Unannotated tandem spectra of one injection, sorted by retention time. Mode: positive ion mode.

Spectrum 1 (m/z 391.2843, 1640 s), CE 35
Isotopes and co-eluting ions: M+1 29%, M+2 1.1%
| m/e | intensity |
| :-: | :-: |
| 149.095 | 100 |
| 167.082 | 27 |
| 259.960 | 10 |
| 260.711 | 8 |
| 278.890 | 43 |
| 328.248 | 4 |
| 349.961 | 4 |
| 373.247 | 3 |

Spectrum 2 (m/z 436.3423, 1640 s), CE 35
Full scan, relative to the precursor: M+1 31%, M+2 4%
| m/e | intensity |
| :-: | :-: |
| 354.772 | 6 |
| 355.427 | 10 |
| 373.147 | 9 |
| 391.222 | 100 |
| 418.330 | 6 |

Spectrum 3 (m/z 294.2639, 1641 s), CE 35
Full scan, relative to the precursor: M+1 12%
| m/e | intensity |
| :-: | :-: |
| 230.891 | 10 |
| 249.079 | 100 |
| 253.987 | 4 |
| 276.027 | 8 |
| 276.937 | 3 |

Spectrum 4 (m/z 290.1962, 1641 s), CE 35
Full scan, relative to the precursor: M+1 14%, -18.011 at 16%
| m/e | intensity |
| :-: | :-: |
| 169.106 | 10 |
| 172.136 | 13 |
| 184.931 | 11 |
| 216.934 | 14 |
| 219.203 | 11 |
| 227.146 | 69 |
| 244.031 | 12 |
| 244.976 | 35 |
| 248.928 | 100 |
| 254.126 | 23 |
| 262.315 | 18 |
| 267.179 | 16 |
| 272.094 | 69 |
| 273.010 | 40 |

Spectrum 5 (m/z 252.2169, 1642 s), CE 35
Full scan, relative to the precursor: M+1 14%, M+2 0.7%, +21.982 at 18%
| m/e | intensity |
| :-: | :-: |
| 175.079 | 3 |
| 207.107 | 100 |
| 208.231 | 9 |
| 211.122 | 8 |
| 233.163 | 8 |
| 235.123 | 10 |

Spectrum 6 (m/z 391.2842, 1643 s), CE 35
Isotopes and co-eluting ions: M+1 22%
| m/e | intensity |
| :-: | :-: |
| 149.125 | 100 |
| 166.953 | 31 |
| 259.747 | 5 |
| 278.926 | 43 |
| 346.144 | 4 |
| 349.945 | 5 |

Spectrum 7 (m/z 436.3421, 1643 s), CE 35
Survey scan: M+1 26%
| m/e | intensity |
| :-: | :-: |
| 337.316 | 3 |
| 354.722 | 4 |
| 355.368 | 10 |
| 372.377 | 4 |
| 373.088 | 8 |
| 391.019 | 100 |
| 418.108 | 4 |

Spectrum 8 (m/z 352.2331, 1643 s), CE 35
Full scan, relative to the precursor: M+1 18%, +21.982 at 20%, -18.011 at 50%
| m/e | intensity |
| :-: | :-: |
| 113.066 | 41 |
| 171.064 | 15 |
| 278.920 | 10 |
| 288.354 | 13 |
| 289.011 | 100 |
| 306.154 | 18 |
| 307.182 | 18 |
| 311.128 | 52 |
| 314.161 | 13 |
| 316.345 | 14 |
| 323.864 | 11 |
| 329.342 | 16 |
| 334.004 | 79 |
| 334.939 | 22 |

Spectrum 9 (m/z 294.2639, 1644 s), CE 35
| m/e | intensity |
| :-: | :-: |
| 101.131 | 4 |
| 230.740 | 9 |
| 249.012 | 100 |
| 252.994 | 5 |
| 276.190 | 10 |

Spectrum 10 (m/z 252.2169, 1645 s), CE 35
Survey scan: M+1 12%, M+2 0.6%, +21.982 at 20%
| m/e | intensity |
| :-: | :-: |
| 116.920 | 6 |
| 174.982 | 8 |
| 193.087 | 3 |
| 205.118 | 3 |
| 207.131 | 100 |
| 208.153 | 9 |
| 209.098 | 4 |
| 211.048 | 6 |
| 211.871 | 4 |
| 217.130 | 3 |
| 233.079 | 14 |
| 234.188 | 8 |
| 235.066 | 18 |

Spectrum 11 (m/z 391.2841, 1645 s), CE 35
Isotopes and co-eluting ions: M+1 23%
| m/e | intensity |
| :-: | :-: |
| 149.135 | 100 |
| 167.090 | 24 |
| 260.237 | 13 |
| 261.014 | 3 |
| 278.938 | 55 |
| 350.009 | 4 |
| 373.138 | 6 |

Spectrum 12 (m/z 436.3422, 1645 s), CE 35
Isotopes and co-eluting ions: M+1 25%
| m/e | intensity |
| :-: | :-: |
| 355.151 | 10 |
| 373.144 | 8 |
| 390.925 | 100 |
| 418.093 | 6 |

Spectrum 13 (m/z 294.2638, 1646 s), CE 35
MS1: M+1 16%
| m/e | intensity |
| :-: | :-: |
| 230.847 | 11 |
| 249.156 | 100 |
| 253.122 | 4 |
| 276.048 | 6 |
| 277.039 | 4 |

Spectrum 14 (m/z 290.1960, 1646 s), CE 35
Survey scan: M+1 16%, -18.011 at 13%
| m/e | intensity |
| :-: | :-: |
| 172.220 | 5 |
| 225.936 | 8 |
| 227.069 | 62 |
| 244.898 | 60 |
| 245.958 | 5 |
| 247.078 | 13 |
| 249.029 | 100 |
| 250.141 | 6 |
| 254.188 | 5 |
| 255.041 | 6 |
| 261.083 | 7 |
| 271.983 | 32 |
| 273.097 | 46 |
| 276.881 | 7 |

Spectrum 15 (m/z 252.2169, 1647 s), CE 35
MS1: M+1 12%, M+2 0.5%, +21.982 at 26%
| m/e | intensity |
| :-: | :-: |
| 117.063 | 7 |
| 135.024 | 4 |
| 175.097 | 6 |
| 193.155 | 6 |
| 205.136 | 4 |
| 207.056 | 100 |
| 208.142 | 14 |
| 209.186 | 8 |
| 210.991 | 9 |
| 215.184 | 4 |
| 232.245 | 5 |
| 233.147 | 15 |
| 234.110 | 10 |
| 235.084 | 21 |

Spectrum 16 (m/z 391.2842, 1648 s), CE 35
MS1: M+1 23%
| m/e | intensity |
| :-: | :-: |
| 149.091 | 100 |
| 167.090 | 18 |
| 259.958 | 10 |
| 260.721 | 11 |
| 279.007 | 35 |
| 328.145 | 4 |
| 373.000 | 6 |

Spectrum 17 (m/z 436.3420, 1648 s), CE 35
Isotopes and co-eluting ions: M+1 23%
| m/e | intensity |
| :-: | :-: |
| 355.237 | 20 |
| 372.836 | 9 |
| 390.967 | 100 |
| 418.181 | 11 |

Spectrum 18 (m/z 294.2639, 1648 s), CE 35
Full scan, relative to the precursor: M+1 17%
| m/e | intensity |
| :-: | :-: |
| 249.159 | 100 |
| 276.062 | 9 |

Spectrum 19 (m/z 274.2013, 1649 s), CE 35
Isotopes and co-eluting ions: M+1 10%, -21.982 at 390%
| m/e | intensity |
| :-: | :-: |
| 105.009 | 8 |
| 189.225 | 7 |
| 196.182 | 100 |
| 204.197 | 8 |
| 211.254 | 18 |
| 229.097 | 46 |
| 230.949 | 6 |
| 233.044 | 29 |
| 239.204 | 9 |
| 251.138 | 6 |
| 254.282 | 8 |
| 255.842 | 26 |
| 257.142 | 19 |
| 264.834 | 8 |

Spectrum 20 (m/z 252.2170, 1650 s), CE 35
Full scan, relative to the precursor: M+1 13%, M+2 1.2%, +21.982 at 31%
| m/e | intensity |
| :-: | :-: |
| 117.033 | 8 |
| 135.094 | 3 |
| 175.096 | 7 |
| 177.196 | 3 |
| 207.083 | 100 |
| 208.163 | 11 |
| 209.113 | 5 |
| 210.056 | 6 |
| 211.147 | 11 |
| 217.197 | 3 |
| 233.061 | 19 |
| 234.072 | 7 |
| 235.063 | 30 |
| 236.066 | 3 |

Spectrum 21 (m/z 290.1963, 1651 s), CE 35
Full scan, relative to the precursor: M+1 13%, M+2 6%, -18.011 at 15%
| m/e | intensity |
| :-: | :-: |
| 125.094 | 7 |
| 137.105 | 7 |
| 183.988 | 8 |
| 212.916 | 7 |
| 226.870 | 100 |
| 232.107 | 8 |
| 234.220 | 8 |
| 245.098 | 23 |
| 246.109 | 13 |
| 249.029 | 66 |
| 250.154 | 6 |
| 267.129 | 28 |
| 272.235 | 62 |
| 273.075 | 6 |

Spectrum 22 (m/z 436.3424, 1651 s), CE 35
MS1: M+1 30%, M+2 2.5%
| m/e | intensity |
| :-: | :-: |
| 149.131 | 3 |
| 260.013 | 3 |
| 355.129 | 19 |
| 373.105 | 10 |
| 390.914 | 100 |
| 395.130 | 4 |
| 400.861 | 3 |
| 418.082 | 4 |

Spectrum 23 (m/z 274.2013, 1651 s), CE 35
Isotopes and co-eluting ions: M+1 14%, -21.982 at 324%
| m/e | intensity |
| :-: | :-: |
| 190.814 | 5 |
| 193.141 | 8 |
| 196.201 | 100 |
| 211.175 | 31 |
| 217.231 | 12 |
| 218.109 | 11 |
| 229.113 | 14 |
| 232.965 | 16 |
| 239.130 | 7 |
| 246.296 | 8 |
| 256.022 | 54 |
| 257.013 | 61 |
| 262.898 | 7 |
| 264.884 | 7 |

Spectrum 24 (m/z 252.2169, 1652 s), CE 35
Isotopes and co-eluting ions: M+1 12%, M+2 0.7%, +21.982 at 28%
| m/e | intensity |
| :-: | :-: |
| 117.082 | 7 |
| 175.002 | 11 |
| 195.094 | 4 |
| 205.088 | 4 |
| 207.044 | 100 |
| 208.131 | 8 |
| 209.174 | 4 |
| 210.198 | 4 |
| 211.039 | 9 |
| 212.052 | 4 |
| 231.796 | 4 |
| 233.058 | 17 |
| 234.130 | 10 |
| 235.086 | 27 |

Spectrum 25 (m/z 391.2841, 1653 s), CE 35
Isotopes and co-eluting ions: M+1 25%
| m/e | intensity |
| :-: | :-: |
| 149.055 | 100 |
| 167.027 | 19 |
| 259.948 | 6 |
| 278.346 | 4 |
| 279.010 | 30 |
| 346.101 | 4 |
| 373.191 | 4 |

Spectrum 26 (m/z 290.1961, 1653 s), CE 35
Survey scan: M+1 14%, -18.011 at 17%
| m/e | intensity |
| :-: | :-: |
| 98.994 | 9 |
| 113.053 | 8 |
| 157.141 | 6 |
| 171.090 | 14 |
| 184.976 | 6 |
| 227.183 | 65 |
| 245.215 | 48 |
| 247.064 | 21 |
| 248.035 | 8 |
| 249.019 | 100 |
| 266.915 | 27 |
| 272.152 | 61 |
| 272.955 | 72 |
| 274.931 | 7 |

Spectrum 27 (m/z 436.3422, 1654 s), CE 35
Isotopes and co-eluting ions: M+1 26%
| m/e | intensity |
| :-: | :-: |
| 355.276 | 19 |
| 373.284 | 6 |
| 376.037 | 3 |
| 390.458 | 14 |
| 391.087 | 100 |
| 418.169 | 5 |

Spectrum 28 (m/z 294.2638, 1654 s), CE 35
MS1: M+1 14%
| m/e | intensity |
| :-: | :-: |
| 249.153 | 100 |
| 253.225 | 5 |
| 276.007 | 10 |

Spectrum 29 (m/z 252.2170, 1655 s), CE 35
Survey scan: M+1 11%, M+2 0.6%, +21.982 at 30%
| m/e | intensity |
| :-: | :-: |
| 116.953 | 8 |
| 175.172 | 8 |
| 193.095 | 7 |
| 195.150 | 5 |
| 204.948 | 7 |
| 207.152 | 100 |
| 208.239 | 8 |
| 209.114 | 6 |
| 210.058 | 7 |
| 211.055 | 15 |
| 215.133 | 4 |
| 233.050 | 24 |
| 234.168 | 11 |
| 235.047 | 28 |

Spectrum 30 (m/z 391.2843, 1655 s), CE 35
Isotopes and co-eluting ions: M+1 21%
| m/e | intensity |
| :-: | :-: |
| 149.040 | 100 |
| 167.041 | 22 |
| 259.253 | 3 |
| 260.308 | 14 |
| 278.957 | 40 |
| 328.104 | 6 |
| 355.309 | 4 |
| 372.998 | 4 |

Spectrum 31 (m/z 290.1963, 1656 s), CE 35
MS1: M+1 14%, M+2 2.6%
| m/e | intensity |
| :-: | :-: |
| 127.156 | 17 |
| 146.966 | 8 |
| 171.115 | 21 |
| 171.948 | 16 |
| 184.945 | 16 |
| 226.973 | 100 |
| 230.062 | 14 |
| 244.168 | 12 |
| 245.092 | 40 |
| 248.934 | 88 |
| 272.083 | 33 |
| 272.986 | 36 |
| 274.787 | 15 |
| 279.070 | 8 |

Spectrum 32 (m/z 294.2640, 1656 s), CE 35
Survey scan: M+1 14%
| m/e | intensity |
| :-: | :-: |
| 230.809 | 8 |
| 249.096 | 100 |
| 276.176 | 10 |

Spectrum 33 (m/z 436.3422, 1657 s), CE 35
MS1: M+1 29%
| m/e | intensity |
| :-: | :-: |
| 355.172 | 14 |
| 372.836 | 10 |
| 373.442 | 4 |
| 391.046 | 100 |
| 395.032 | 3 |
| 412.733 | 3 |
| 417.999 | 6 |

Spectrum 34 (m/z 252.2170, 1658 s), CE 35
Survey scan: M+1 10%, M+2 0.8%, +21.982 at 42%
| m/e | intensity |
| :-: | :-: |
| 207.115 | 100 |
| 210.926 | 17 |
| 234.106 | 15 |

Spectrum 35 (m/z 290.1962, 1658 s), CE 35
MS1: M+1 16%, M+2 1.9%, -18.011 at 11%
| m/e | intensity |
| :-: | :-: |
| 153.053 | 7 |
| 169.046 | 15 |
| 171.076 | 50 |
| 191.188 | 7 |
| 202.154 | 9 |
| 209.072 | 11 |
| 226.796 | 63 |
| 243.978 | 12 |
| 244.961 | 33 |
| 249.011 | 100 |
| 266.817 | 22 |
| 272.218 | 34 |
| 272.886 | 39 |
| 280.905 | 7 |

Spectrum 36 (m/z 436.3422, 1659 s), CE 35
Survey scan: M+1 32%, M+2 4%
| m/e | intensity |
| :-: | :-: |
| 355.264 | 15 |
| 372.825 | 7 |
| 390.480 | 27 |
| 391.182 | 100 |
| 394.817 | 4 |
| 412.426 | 3 |
| 418.111 | 6 |

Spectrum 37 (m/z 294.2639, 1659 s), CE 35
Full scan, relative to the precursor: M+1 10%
| m/e | intensity |
| :-: | :-: |
| 231.006 | 11 |
| 249.172 | 100 |
| 253.058 | 4 |
| 276.223 | 9 |

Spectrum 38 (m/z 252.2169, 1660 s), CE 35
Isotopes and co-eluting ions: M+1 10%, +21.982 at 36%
| m/e | intensity |
| :-: | :-: |
| 117.070 | 10 |
| 175.043 | 9 |
| 191.211 | 6 |
| 195.093 | 7 |
| 207.119 | 100 |
| 208.117 | 16 |
| 209.148 | 10 |
| 211.034 | 14 |
| 212.103 | 6 |
| 215.143 | 8 |
| 231.744 | 8 |
| 233.080 | 25 |
| 234.166 | 11 |
| 235.053 | 30 |

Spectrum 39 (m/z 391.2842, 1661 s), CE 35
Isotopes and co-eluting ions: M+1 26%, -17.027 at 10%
| m/e | intensity |
| :-: | :-: |
| 149.142 | 100 |
| 166.968 | 19 |
| 259.759 | 4 |
| 279.103 | 34 |
| 328.235 | 3 |
| 346.005 | 4 |
| 350.019 | 6 |
| 372.993 | 7 |

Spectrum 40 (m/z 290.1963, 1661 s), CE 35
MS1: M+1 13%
| m/e | intensity |
| :-: | :-: |
| 161.145 | 11 |
| 167.113 | 8 |
| 169.052 | 39 |
| 185.059 | 27 |
| 209.054 | 26 |
| 227.044 | 73 |
| 245.031 | 31 |
| 247.071 | 15 |
| 247.912 | 8 |
| 248.980 | 100 |
| 249.986 | 16 |
| 266.950 | 13 |
| 272.217 | 67 |
| 273.017 | 58 |

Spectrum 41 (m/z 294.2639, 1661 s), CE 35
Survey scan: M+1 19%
| m/e | intensity |
| :-: | :-: |
| 230.936 | 7 |
| 249.092 | 100 |
| 253.931 | 4 |
| 276.119 | 13 |
| 276.997 | 6 |

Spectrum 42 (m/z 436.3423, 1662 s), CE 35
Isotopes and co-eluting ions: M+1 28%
| m/e | intensity |
| :-: | :-: |
| 355.172 | 17 |
| 372.899 | 11 |
| 390.382 | 8 |
| 391.004 | 100 |
| 417.934 | 6 |
| 427.450 | 4 |

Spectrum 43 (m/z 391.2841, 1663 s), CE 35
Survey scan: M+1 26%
| m/e | intensity |
| :-: | :-: |
| 149.028 | 100 |
| 150.042 | 5 |
| 167.040 | 22 |
| 260.122 | 9 |
| 260.842 | 6 |
| 278.919 | 37 |
| 280.024 | 4 |
| 298.135 | 4 |
| 309.061 | 8 |
| 326.989 | 14 |
| 345.094 | 12 |
| 345.997 | 4 |
| 349.984 | 4 |
| 373.062 | 6 |

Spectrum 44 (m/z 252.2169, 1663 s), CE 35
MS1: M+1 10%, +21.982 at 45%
| m/e | intensity |
| :-: | :-: |
| 206.095 | 5 |
| 207.095 | 100 |
| 211.095 | 16 |
| 234.034 | 7 |
| 236.002 | 7 |

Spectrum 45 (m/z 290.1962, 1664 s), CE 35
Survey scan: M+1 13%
| m/e | intensity |
| :-: | :-: |
| 127.146 | 34 |
| 170.912 | 50 |
| 219.094 | 16 |
| 227.163 | 58 |
| 244.045 | 18 |
| 244.923 | 69 |
| 249.060 | 100 |
| 250.109 | 11 |
| 266.876 | 26 |
| 270.131 | 17 |
| 272.270 | 54 |
| 273.031 | 44 |
| 274.150 | 12 |
| 281.066 | 20 |

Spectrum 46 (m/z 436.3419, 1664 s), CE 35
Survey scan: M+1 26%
| m/e | intensity |
| :-: | :-: |
| 355.220 | 18 |
| 372.238 | 5 |
| 373.205 | 12 |
| 390.459 | 17 |
| 391.161 | 100 |
| 417.956 | 7 |

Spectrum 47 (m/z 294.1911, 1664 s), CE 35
| m/e | intensity |
| :-: | :-: |
| 230.874 | 10 |
| 249.065 | 100 |
| 252.960 | 7 |
| 253.996 | 3 |
| 258.109 | 4 |
| 276.070 | 17 |
| 276.901 | 5 |

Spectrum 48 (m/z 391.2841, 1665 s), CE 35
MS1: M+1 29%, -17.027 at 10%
| m/e | intensity |
| :-: | :-: |
| 149.001 | 100 |
| 150.075 | 5 |
| 166.965 | 18 |
| 278.897 | 37 |
| 297.942 | 5 |
| 298.903 | 3 |
| 309.207 | 4 |
| 327.207 | 13 |
| 328.973 | 5 |
| 344.914 | 9 |
| 347.030 | 7 |
| 372.142 | 7 |
| 373.053 | 5 |

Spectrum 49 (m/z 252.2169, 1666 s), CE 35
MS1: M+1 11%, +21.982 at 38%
| m/e | intensity |
| :-: | :-: |
| 196.129 | 3 |
| 207.142 | 100 |
| 210.952 | 13 |
| 234.145 | 8 |

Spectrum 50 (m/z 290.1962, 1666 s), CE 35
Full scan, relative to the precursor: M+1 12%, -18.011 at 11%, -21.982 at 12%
| m/e | intensity |
| :-: | :-: |
| 126.967 | 26 |
| 169.085 | 19 |
| 171.065 | 30 |
| 172.202 | 8 |
| 208.941 | 11 |
| 226.806 | 100 |
| 231.057 | 7 |
| 245.258 | 52 |
| 248.951 | 78 |
| 255.122 | 21 |
| 261.134 | 7 |
| 266.817 | 12 |
| 272.154 | 14 |
| 272.963 | 61 |

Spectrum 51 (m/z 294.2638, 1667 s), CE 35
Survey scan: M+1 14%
| m/e | intensity |
| :-: | :-: |
| 231.266 | 3 |
| 249.145 | 100 |
| 252.842 | 5 |
| 276.161 | 10 |
| 285.217 | 5 |

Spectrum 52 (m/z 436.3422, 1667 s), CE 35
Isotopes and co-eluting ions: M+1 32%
| m/e | intensity |
| :-: | :-: |
| 355.160 | 14 |
| 373.091 | 7 |
| 390.444 | 23 |
| 391.063 | 100 |
| 417.929 | 7 |

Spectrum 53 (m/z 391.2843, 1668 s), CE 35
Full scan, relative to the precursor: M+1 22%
| m/e | intensity |
| :-: | :-: |
| 149.128 | 100 |
| 167.023 | 21 |
| 259.989 | 10 |
| 260.873 | 9 |
| 278.934 | 37 |
| 279.950 | 4 |
| 297.926 | 4 |
| 308.996 | 3 |
| 327.055 | 10 |
| 328.081 | 3 |
| 329.090 | 6 |
| 344.813 | 5 |
| 371.664 | 4 |
| 373.303 | 3 |

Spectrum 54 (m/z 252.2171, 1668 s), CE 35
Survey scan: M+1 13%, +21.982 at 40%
| m/e | intensity |
| :-: | :-: |
| 89.000 | 5 |
| 146.110 | 6 |
| 194.150 | 4 |
| 196.096 | 5 |
| 207.101 | 100 |
| 211.074 | 12 |
| 228.960 | 4 |
| 234.289 | 9 |

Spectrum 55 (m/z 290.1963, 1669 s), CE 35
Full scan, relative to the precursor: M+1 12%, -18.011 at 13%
| m/e | intensity |
| :-: | :-: |
| 127.163 | 35 |
| 171.025 | 56 |
| 175.182 | 14 |
| 176.148 | 10 |
| 185.214 | 11 |
| 205.214 | 12 |
| 214.959 | 23 |
| 225.953 | 39 |
| 248.885 | 74 |
| 254.275 | 10 |
| 262.249 | 19 |
| 266.898 | 44 |
| 272.159 | 100 |
| 273.199 | 45 |

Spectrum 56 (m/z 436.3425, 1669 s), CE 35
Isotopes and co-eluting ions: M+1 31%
| m/e | intensity |
| :-: | :-: |
| 169.218 | 4 |
| 355.110 | 12 |
| 372.877 | 11 |
| 391.027 | 100 |
| 394.960 | 4 |
| 418.168 | 8 |

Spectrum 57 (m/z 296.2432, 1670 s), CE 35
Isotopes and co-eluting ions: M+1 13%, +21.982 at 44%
| m/e | intensity |
| :-: | :-: |
| 251.084 | 100 |
| 254.953 | 13 |
| 278.177 | 5 |

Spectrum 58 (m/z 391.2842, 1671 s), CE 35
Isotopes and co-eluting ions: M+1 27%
| m/e | intensity |
| :-: | :-: |
| 149.097 | 100 |
| 167.101 | 21 |
| 260.962 | 5 |
| 279.004 | 41 |
| 280.140 | 4 |
| 298.082 | 4 |
| 309.211 | 6 |
| 327.037 | 15 |
| 327.962 | 6 |
| 345.035 | 5 |
| 347.264 | 5 |
| 372.099 | 4 |
| 372.956 | 7 |
| 374.040 | 5 |

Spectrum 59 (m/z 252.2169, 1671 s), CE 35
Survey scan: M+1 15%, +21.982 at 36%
| m/e | intensity |
| :-: | :-: |
| 207.128 | 100 |
| 210.975 | 15 |
| 229.045 | 5 |
| 235.924 | 6 |

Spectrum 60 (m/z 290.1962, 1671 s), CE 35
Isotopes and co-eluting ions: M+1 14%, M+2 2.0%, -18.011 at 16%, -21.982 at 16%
| m/e | intensity |
| :-: | :-: |
| 127.140 | 30 |
| 169.114 | 20 |
| 170.955 | 17 |
| 172.138 | 10 |
| 192.999 | 10 |
| 200.942 | 7 |
| 230.186 | 9 |
| 245.141 | 35 |
| 249.057 | 100 |
| 254.321 | 7 |
| 266.897 | 14 |
| 267.971 | 8 |
| 272.203 | 41 |
| 273.071 | 28 |

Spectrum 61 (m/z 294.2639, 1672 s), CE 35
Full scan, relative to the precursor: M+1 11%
| m/e | intensity |
| :-: | :-: |
| 230.852 | 5 |
| 249.061 | 100 |
| 252.941 | 6 |
| 276.236 | 13 |

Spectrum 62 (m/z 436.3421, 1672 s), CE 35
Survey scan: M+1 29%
| m/e | intensity |
| :-: | :-: |
| 355.203 | 16 |
| 373.099 | 22 |
| 390.282 | 22 |
| 391.094 | 100 |
| 418.208 | 6 |

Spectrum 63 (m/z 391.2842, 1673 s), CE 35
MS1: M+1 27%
| m/e | intensity |
| :-: | :-: |
| 149.068 | 100 |
| 150.123 | 5 |
| 167.044 | 20 |
| 259.259 | 4 |
| 279.004 | 34 |
| 279.840 | 3 |
| 297.862 | 4 |
| 298.988 | 5 |
| 309.098 | 4 |
| 327.118 | 16 |
| 328.069 | 4 |
| 345.039 | 11 |
| 346.956 | 5 |
| 374.182 | 5 |

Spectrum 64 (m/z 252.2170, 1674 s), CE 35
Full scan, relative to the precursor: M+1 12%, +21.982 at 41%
| m/e | intensity |
| :-: | :-: |
| 195.078 | 3 |
| 207.067 | 100 |
| 211.063 | 11 |
| 228.874 | 3 |
| 234.100 | 14 |
| 235.112 | 4 |
| 236.047 | 5 |

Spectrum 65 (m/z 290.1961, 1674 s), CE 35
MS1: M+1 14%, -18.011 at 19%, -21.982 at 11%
| m/e | intensity |
| :-: | :-: |
| 127.132 | 18 |
| 171.050 | 33 |
| 184.967 | 21 |
| 209.030 | 19 |
| 216.043 | 13 |
| 226.911 | 89 |
| 243.015 | 14 |
| 244.068 | 24 |
| 245.007 | 33 |
| 248.919 | 100 |
| 272.265 | 82 |
| 273.185 | 77 |
| 276.279 | 16 |
| 281.339 | 19 |

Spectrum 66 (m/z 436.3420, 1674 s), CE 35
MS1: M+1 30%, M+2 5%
| m/e | intensity |
| :-: | :-: |
| 355.047 | 19 |
| 372.948 | 13 |
| 390.328 | 7 |
| 390.986 | 100 |
| 395.047 | 3 |
| 418.252 | 7 |

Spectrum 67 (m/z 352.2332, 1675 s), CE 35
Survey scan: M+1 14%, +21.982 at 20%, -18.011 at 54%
| m/e | intensity |
| :-: | :-: |
| 111.044 | 11 |
| 113.128 | 17 |
| 123.152 | 18 |
| 125.027 | 7 |
| 131.071 | 16 |
| 141.055 | 7 |
| 231.051 | 7 |
| 282.194 | 12 |
| 288.732 | 100 |
| 294.199 | 10 |
| 305.932 | 10 |
| 307.049 | 11 |
| 310.809 | 19 |
| 334.213 | 46 |

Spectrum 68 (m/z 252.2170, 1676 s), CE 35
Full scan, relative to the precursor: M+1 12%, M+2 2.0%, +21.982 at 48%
| m/e | intensity |
| :-: | :-: |
| 176.221 | 3 |
| 196.195 | 4 |
| 207.090 | 100 |
| 211.121 | 12 |
| 229.049 | 6 |
| 234.119 | 6 |
| 235.148 | 3 |
| 236.058 | 5 |

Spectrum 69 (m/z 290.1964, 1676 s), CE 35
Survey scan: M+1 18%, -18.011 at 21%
| m/e | intensity |
| :-: | :-: |
| 127.143 | 28 |
| 169.032 | 11 |
| 171.038 | 21 |
| 209.166 | 17 |
| 226.178 | 15 |
| 227.090 | 73 |
| 244.934 | 64 |
| 249.073 | 100 |
| 255.004 | 18 |
| 259.992 | 15 |
| 262.206 | 25 |
| 272.049 | 22 |
| 273.105 | 50 |
| 281.202 | 38 |

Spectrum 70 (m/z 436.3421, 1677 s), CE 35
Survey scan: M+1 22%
| m/e | intensity |
| :-: | :-: |
| 355.177 | 18 |
| 372.694 | 8 |
| 390.897 | 100 |
| 417.977 | 6 |

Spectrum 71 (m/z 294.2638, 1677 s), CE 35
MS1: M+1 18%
| m/e | intensity |
| :-: | :-: |
| 230.947 | 5 |
| 249.194 | 100 |
| 253.018 | 3 |
| 276.279 | 13 |
| 277.266 | 4 |

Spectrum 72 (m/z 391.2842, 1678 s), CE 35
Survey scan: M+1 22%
| m/e | intensity |
| :-: | :-: |
| 149.020 | 100 |
| 150.125 | 5 |
| 166.969 | 25 |
| 258.786 | 3 |
| 278.921 | 32 |
| 298.137 | 3 |
| 309.142 | 7 |
| 326.975 | 13 |
| 328.060 | 4 |
| 344.928 | 9 |
| 346.203 | 4 |
| 347.116 | 5 |
| 372.166 | 8 |
| 373.191 | 9 |

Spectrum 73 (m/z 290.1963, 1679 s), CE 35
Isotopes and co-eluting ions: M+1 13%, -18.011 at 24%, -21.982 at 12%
| m/e | intensity |
| :-: | :-: |
| 127.087 | 35 |
| 168.177 | 11 |
| 169.142 | 11 |
| 217.228 | 10 |
| 218.827 | 15 |
| 226.898 | 92 |
| 243.837 | 15 |
| 245.135 | 79 |
| 248.964 | 96 |
| 254.159 | 30 |
| 255.055 | 35 |
| 267.017 | 14 |
| 272.146 | 56 |
| 273.055 | 100 |

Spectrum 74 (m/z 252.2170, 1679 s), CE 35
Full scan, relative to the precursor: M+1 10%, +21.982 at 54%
| m/e | intensity |
| :-: | :-: |
| 117.047 | 4 |
| 118.097 | 7 |
| 176.149 | 5 |
| 191.198 | 6 |
| 194.117 | 6 |
| 205.909 | 15 |
| 211.126 | 100 |
| 224.122 | 4 |
| 229.078 | 8 |
| 234.105 | 39 |
| 235.134 | 9 |
| 236.075 | 29 |
| 236.972 | 5 |
| 243.296 | 35 |

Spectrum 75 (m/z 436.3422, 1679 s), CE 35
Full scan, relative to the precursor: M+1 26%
| m/e | intensity |
| :-: | :-: |
| 355.186 | 17 |
| 372.055 | 4 |
| 373.115 | 6 |
| 391.179 | 100 |
| 394.866 | 4 |
| 418.428 | 6 |

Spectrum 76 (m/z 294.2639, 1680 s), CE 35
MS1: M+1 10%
| m/e | intensity |
| :-: | :-: |
| 230.908 | 11 |
| 249.126 | 100 |
| 253.046 | 3 |
| 258.115 | 4 |
| 276.034 | 10 |

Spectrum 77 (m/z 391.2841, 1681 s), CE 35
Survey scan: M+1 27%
| m/e | intensity |
| :-: | :-: |
| 149.072 | 100 |
| 150.149 | 7 |
| 167.040 | 26 |
| 259.208 | 4 |
| 279.013 | 36 |
| 298.354 | 4 |
| 299.110 | 4 |
| 326.967 | 17 |
| 328.169 | 6 |
| 345.013 | 7 |
| 346.942 | 8 |
| 372.341 | 9 |
| 373.110 | 5 |
| 374.099 | 4 |

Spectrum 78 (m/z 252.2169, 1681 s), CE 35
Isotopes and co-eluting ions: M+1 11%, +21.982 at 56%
| m/e | intensity |
| :-: | :-: |
| 117.030 | 3 |
| 206.066 | 8 |
| 207.125 | 100 |
| 211.099 | 26 |
| 228.926 | 4 |
| 234.206 | 8 |
| 236.066 | 4 |

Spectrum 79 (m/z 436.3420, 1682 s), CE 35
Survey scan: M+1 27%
| m/e | intensity |
| :-: | :-: |
| 260.306 | 3 |
| 355.024 | 15 |
| 372.423 | 5 |
| 373.126 | 14 |
| 391.198 | 100 |
| 393.995 | 3 |
| 394.941 | 6 |
| 417.860 | 12 |

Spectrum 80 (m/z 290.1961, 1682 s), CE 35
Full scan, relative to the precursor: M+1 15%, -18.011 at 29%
| m/e | intensity |
| :-: | :-: |
| 185.126 | 9 |
| 190.175 | 10 |
| 216.163 | 17 |
| 225.209 | 8 |
| 227.220 | 15 |
| 231.235 | 10 |
| 241.058 | 18 |
| 244.879 | 47 |
| 247.064 | 8 |
| 248.853 | 100 |
| 266.904 | 10 |
| 272.100 | 33 |
| 272.887 | 43 |
| 281.349 | 8 |

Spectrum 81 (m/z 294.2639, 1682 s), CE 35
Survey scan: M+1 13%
| m/e | intensity |
| :-: | :-: |
| 101.128 | 4 |
| 173.083 | 4 |
| 230.946 | 11 |
| 249.155 | 100 |
| 253.035 | 5 |
| 276.045 | 12 |
| 277.030 | 4 |

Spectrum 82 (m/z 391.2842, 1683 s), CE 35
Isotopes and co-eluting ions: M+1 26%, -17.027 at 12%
| m/e | intensity |
| :-: | :-: |
| 149.113 | 100 |
| 166.972 | 22 |
| 278.965 | 38 |
| 298.020 | 6 |
| 299.076 | 5 |
| 309.026 | 6 |
| 327.038 | 10 |
| 328.210 | 4 |
| 329.066 | 4 |
| 344.773 | 7 |
| 347.276 | 6 |
| 373.148 | 7 |

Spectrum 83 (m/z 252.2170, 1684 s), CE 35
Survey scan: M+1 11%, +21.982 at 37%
| m/e | intensity |
| :-: | :-: |
| 207.169 | 100 |
| 211.001 | 22 |
| 234.178 | 11 |
| 235.959 | 4 |

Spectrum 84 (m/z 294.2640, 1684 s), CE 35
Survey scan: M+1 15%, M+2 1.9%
| m/e | intensity |
| :-: | :-: |
| 230.775 | 7 |
| 249.057 | 100 |
| 251.073 | 3 |
| 253.760 | 4 |
| 276.106 | 11 |

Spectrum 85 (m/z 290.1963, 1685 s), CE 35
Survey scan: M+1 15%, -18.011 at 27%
| m/e | intensity |
| :-: | :-: |
| 113.070 | 14 |
| 127.100 | 15 |
| 171.093 | 22 |
| 184.860 | 17 |
| 190.236 | 14 |
| 198.166 | 13 |
| 227.237 | 42 |
| 246.158 | 9 |
| 248.830 | 100 |
| 269.093 | 10 |
| 272.273 | 73 |
| 273.014 | 43 |
| 275.171 | 22 |
| 280.838 | 23 |

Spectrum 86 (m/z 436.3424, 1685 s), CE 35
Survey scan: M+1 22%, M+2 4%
| m/e | intensity |
| :-: | :-: |
| 355.174 | 9 |
| 373.109 | 13 |
| 390.167 | 8 |
| 391.100 | 100 |
| 418.205 | 11 |

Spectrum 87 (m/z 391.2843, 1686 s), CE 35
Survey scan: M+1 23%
| m/e | intensity |
| :-: | :-: |
| 149.096 | 100 |
| 167.012 | 24 |
| 278.332 | 5 |
| 278.939 | 45 |
| 279.987 | 4 |
| 297.998 | 4 |
| 309.030 | 6 |
| 327.060 | 15 |
| 329.021 | 5 |
| 345.006 | 13 |
| 347.197 | 5 |
| 355.227 | 4 |
| 372.362 | 5 |
| 373.208 | 6 |

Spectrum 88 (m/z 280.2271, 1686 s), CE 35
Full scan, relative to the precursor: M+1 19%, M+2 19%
| m/e | intensity |
| :-: | :-: |
| 205.839 | 7 |
| 219.215 | 35 |
| 235.056 | 4 |
| 238.881 | 4 |
| 249.058 | 10 |
| 262.213 | 4 |
| 265.063 | 100 |

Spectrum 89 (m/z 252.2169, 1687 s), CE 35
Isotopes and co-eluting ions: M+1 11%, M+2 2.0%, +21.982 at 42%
| m/e | intensity |
| :-: | :-: |
| 192.123 | 5 |
| 207.264 | 100 |
| 210.127 | 9 |
| 211.172 | 26 |
| 216.185 | 3 |
| 228.923 | 7 |
| 234.106 | 20 |
| 235.177 | 5 |
| 235.880 | 4 |
| 237.152 | 3 |

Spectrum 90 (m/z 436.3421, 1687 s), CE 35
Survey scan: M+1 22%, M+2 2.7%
| m/e | intensity |
| :-: | :-: |
| 307.268 | 4 |
| 337.099 | 3 |
| 354.436 | 4 |
| 355.288 | 18 |
| 372.915 | 23 |
| 391.228 | 100 |
| 394.783 | 3 |
| 417.828 | 4 |

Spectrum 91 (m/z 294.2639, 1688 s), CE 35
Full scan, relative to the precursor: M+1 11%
| m/e | intensity |
| :-: | :-: |
| 230.798 | 12 |
| 249.055 | 100 |
| 253.089 | 3 |

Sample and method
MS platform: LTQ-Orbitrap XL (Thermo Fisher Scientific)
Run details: blank injection
Dataset: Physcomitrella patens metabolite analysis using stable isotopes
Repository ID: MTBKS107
